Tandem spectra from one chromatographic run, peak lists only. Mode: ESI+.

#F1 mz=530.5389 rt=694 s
Mass = 122.102, 136.162, 138.143, 159.017, 189.145, 191.163, 191.202, 192.164, 209.185, 227.021, 247.214, 253.183, 259.067, 279.284, 305.256, 317.263, 397.236, 398.471, 405.267, 409.373, 431.041, 454.421, 455.439, 463.440, 516.701, 527.456, 527.747, 528.449, 528.484, 528.675, 528.715
Relative = 15, 19, 18, 15, 18, 100, 22, 15, 33, 53, 18, 35, 15, 32, 19, 17, 15, 18, 20, 15, 19, 17, 17, 17, 17, 33, 16, 15, 18, 21, 49

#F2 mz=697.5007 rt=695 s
Mass = 66.951, 159.013, 165.073, 183.125, 203.118, 227.021, 228.027, 245.180, 259.167, 285.273, 304.228, 311.383, 344.331, 363.044, 391.339, 409.365, 416.452, 417.875, 427.388, 431.045, 469.420, 470.428, 471.426, 478.565, 490.943, 495.415, 499.061, 563.121, 629.686, 655.567, 665.621, 667.672, 679.746, 693.693, 694.791, 695.701
Relative = 40, 51, 46, 53, 45, 100, 39, 40, 42, 48, 51, 73, 67, 41, 42, 40, 41, 60, 41, 85, 87, 71, 46, 42, 43, 43, 43, 44, 40, 44, 48, 68, 45, 46, 40, 41

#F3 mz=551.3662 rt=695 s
Mass = 157.195, 210.149, 234.018, 248.291, 265.252, 267.217, 292.357, 294.297, 363.382, 383.246, 410.340, 412.096, 431.044, 466.399, 467.460, 477.938, 481.406, 482.407, 507.706, 508.705, 509.710, 510.702, 510.751, 515.445, 548.527, 548.755, 549.476, 549.621, 549.744
Relative = 7, 5, 5, 5, 6, 5, 5, 6, 5, 5, 6, 5, 6, 6, 6, 5, 14, 8, 5, 100, 20, 5, 8, 6, 6, 8, 14, 22, 8

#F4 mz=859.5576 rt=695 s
Mass = 119.118, 159.017, 266.064, 305.848, 319.330, 320.947, 333.317, 363.043, 364.031, 379.328, 394.381, 395.164, 431.048, 441.445, 442.442, 446.432, 464.323, 470.106, 523.772, 538.068, 553.559, 564.558, 567.542, 570.339, 631.691, 632.693, 721.750, 724.742, 737.245, 746.185, 752.904, 794.292, 823.728, 840.079, 856.784, 857.769
Relative = 31, 31, 41, 36, 31, 31, 34, 89, 31, 35, 31, 35, 53, 36, 46, 35, 34, 37, 32, 33, 32, 36, 35, 32, 88, 100, 38, 38, 38, 36, 31, 39, 31, 34, 35, 52

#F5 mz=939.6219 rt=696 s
Mass = 124.117, 145.074, 158.988, 226.990, 228.002, 230.205, 257.002, 266.007, 315.221, 338.332, 361.333, 370.275, 418.975, 432.019, 433.406, 441.372, 469.370, 477.413, 479.516, 494.656, 498.998, 503.024, 522.693, 546.962, 589.526, 634.986, 636.026, 659.485, 660.490, 661.368, 671.574, 683.485, 684.484, 771.623, 778.718, 937.894
Relative = 26, 27, 34, 100, 43, 23, 24, 22, 24, 23, 25, 26, 27, 24, 26, 32, 26, 22, 30, 23, 38, 30, 70, 23, 22, 27, 27, 54, 36, 32, 23, 40, 31, 24, 25, 31

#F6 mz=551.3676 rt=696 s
Mass = 158.084, 202.117, 226.994, 227.177, 252.871, 256.315, 275.298, 279.249, 279.292, 280.351, 298.248, 327.217, 366.668, 420.998, 475.523, 481.345, 482.346, 493.658, 500.131, 509.298, 509.734, 514.206, 533.467, 548.477, 548.672, 548.970, 549.264, 549.452, 549.546, 549.740
Relative = 13, 14, 22, 13, 15, 25, 13, 14, 15, 13, 14, 15, 15, 16, 15, 59, 14, 15, 15, 16, 15, 20, 13, 22, 20, 15, 15, 13, 100, 17

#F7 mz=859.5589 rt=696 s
Mass = 130.009, 133.113, 218.150, 226.991, 273.989, 274.236, 275.262, 295.009, 313.336, 323.254, 329.269, 337.008, 349.237, 362.991, 377.364, 379.335, 403.332, 430.975, 441.379, 442.018, 537.433, 567.001, 575.603, 583.370, 583.567, 583.980, 631.600, 632.602, 723.634, 723.724, 724.646, 725.638, 749.601, 796.678, 857.679, 857.738
Relative = 22, 23, 24, 90, 25, 24, 22, 21, 23, 21, 24, 23, 23, 34, 26, 22, 21, 23, 55, 23, 25, 22, 22, 21, 29, 32, 39, 21, 100, 22, 49, 23, 23, 25, 29, 37

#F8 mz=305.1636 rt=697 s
Mass = 143.053, 157.098, 160.893, 171.055, 190.154, 208.165, 234.091, 236.968, 240.853, 255.214, 267.113, 270.085, 286.134, 299.018, 302.719, 303.082, 303.121, 303.174
Relative = 37, 35, 34, 41, 30, 35, 40, 42, 49, 45, 30, 30, 37, 48, 34, 62, 100, 33

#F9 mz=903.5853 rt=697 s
Mass = 226.936, 294.916, 297.266, 419.085, 430.883, 460.194, 474.891, 489.201, 492.223, 498.864, 505.180, 505.220, 515.211, 519.203, 520.213, 521.220, 522.250, 532.212, 566.853, 575.227, 576.235, 579.251, 606.250, 607.261, 634.838, 635.257, 661.254, 662.260, 703.305, 823.471, 825.481, 852.457, 883.476, 884.474, 901.493, 901.747
Relative = 18, 7, 6, 7, 10, 15, 6, 6, 8, 6, 9, 9, 11, 15, 17, 7, 9, 7, 6, 8, 6, 6, 21, 6, 11, 7, 11, 7, 6, 7, 8, 6, 18, 15, 100, 6

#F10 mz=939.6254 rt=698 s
Mass = 158.953, 226.936, 227.944, 228.952, 242.905, 265.937, 268.954, 270.956, 314.215, 314.261, 329.009, 355.777, 363.898, 401.924, 430.922, 431.880, 438.444, 470.257, 476.119, 477.044, 500.771, 500.887, 508.542, 522.565, 566.846, 577.824, 581.360, 615.313, 634.873, 659.318, 660.314, 666.774, 683.315, 701.422, 724.460, 770.825
Relative = 18, 100, 24, 23, 17, 17, 17, 17, 20, 17, 17, 17, 19, 24, 20, 17, 18, 19, 19, 18, 17, 18, 19, 46, 18, 19, 19, 17, 19, 37, 24, 19, 63, 20, 20, 26

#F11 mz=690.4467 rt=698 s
Mass = 95.075, 161.125, 214.043, 224.096, 226.934, 226.959, 233.135, 273.043, 284.272, 284.796, 287.148, 347.184, 352.874, 362.897, 401.916, 417.896, 424.226, 430.879, 480.759, 525.241, 628.291, 633.385, 660.890, 687.333, 687.422, 687.568, 688.390, 688.532
Relative = 3, 3, 3, 3, 6, 3, 3, 3, 3, 3, 3, 3, 3, 3, 3, 4, 5, 3, 4, 3, 3, 3, 3, 4, 4, 3, 100, 5

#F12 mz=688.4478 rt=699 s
Mass = 129.986, 158.965, 184.894, 219.981, 226.953, 243.944, 263.127, 266.960, 277.169, 293.207, 379.908, 460.211, 461.226, 485.891, 516.429, 517.660, 518.317, 519.423, 531.362, 583.753, 591.404, 605.886, 617.515, 641.542, 642.516, 651.400, 663.905, 669.497, 682.714, 684.438, 685.430, 685.505, 685.592, 686.443, 686.492, 686.505
Relative = 30, 25, 25, 27, 65, 25, 22, 24, 26, 26, 32, 21, 34, 22, 22, 32, 23, 21, 22, 21, 28, 22, 22, 23, 22, 27, 21, 23, 45, 49, 100, 21, 24, 96, 38, 39

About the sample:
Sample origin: Cyanobacteria
Instrument: maXis
Preparation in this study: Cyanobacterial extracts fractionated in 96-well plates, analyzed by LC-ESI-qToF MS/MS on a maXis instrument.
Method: LC-ESI-qToF MS/MS, maXis
Project: Cyanobacteria
Repository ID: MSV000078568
